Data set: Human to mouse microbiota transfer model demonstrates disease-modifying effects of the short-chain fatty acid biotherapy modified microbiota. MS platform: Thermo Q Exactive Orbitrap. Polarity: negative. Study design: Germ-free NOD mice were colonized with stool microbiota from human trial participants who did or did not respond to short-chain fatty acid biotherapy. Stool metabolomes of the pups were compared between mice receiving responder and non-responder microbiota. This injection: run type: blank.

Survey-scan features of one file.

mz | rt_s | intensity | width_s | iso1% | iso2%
426.7969 | 930 | 2.2e5 | 35 | - | -
466.7889 | 931 | 1.3e5 | 32 | - | -
90.9712 | 932 | 1.8e6 | 149 | - | -
548.7368 | 934 | 1.3e5 | 32 | 35 | -
204.9129 | 936 | 7.4e5 | 95 | - | -
260.8797 | 936 | 3.2e5 | 153 | - | -
360.8253 | 936 | 1.7e5 | 47 | - | -
278.8781 | 940 | 1.8e5 | 82 | - | -
382.8172 | 941 | 1.5e5 | 37 | - | -
464.7623 | 945 | 1.4e5 | 35 | - | -
98.9666 | 946 | 2.1e5 | 123 | - | -
117.0191 | 948 | 1.7e5 | 89 | - | -
564.7110 | 948 | 1.3e5 | 34 | - | -
442.7723 | 953 | 1.8e5 | 41 | - | -
116.9504 | 953 | 1.3e5 | 17 | - | -
286.0783 | 955 | 3.8e5 | 80 | - | -
398.7908 | 955 | 1.8e5 | 60 | - | -
116.9674 | 955 | 1.2e5 | 12 | - | -
90.9712 | 956 | 1.7e6 | 8 | - | -
488.3081 | 963 | 3.3e5 | 175 | - | -
580.6869 | 963 | 1.5e5 | 35 | - | -
490.3054 | 963 | 1.2e5 | 147 | - | -
95.9801 | 966 | 2.2e5 | 153 | - | -
741.4961 | 972 | 1.5e5 | 63 | - | -
116.9732 | 973 | 2.2e5 | 6 | - | -
116.9523 | 974 | 2.0e5 | 20 | - | -
116.9715 | 974 | 1.3e5 | 23 | - | -
480.7361 | 975 | 1.8e5 | 50 | - | -
487.3048 | 978 | 1.1e6 | 172 | - | -
174.9148 | 978 | 2.0e5 | 59 | - | -
116.9679 | 979 | 2.6e5 | 13 | - | -
132.8677 | 980 | 4.7e5 | 556 | - | -
713.4725 | 980 | 4.4e5 | 99 | - | -
134.8652 | 980 | 4.3e5 | 598 | - | -
236.1049 | 980 | 1.2e5 | 86 | - | -
160.9713 | 981 | 2.0e5 | 6 | - | -
116.9435 | 982 | 3.0e5 | 4 | - | -
116.9504 | 984 | 2.9e5 | 26 | - | -
522.7532 | 984 | 1.4e5 | 15 | - | -
200.9415 | 985 | 1.2e6 | 110 | - | -
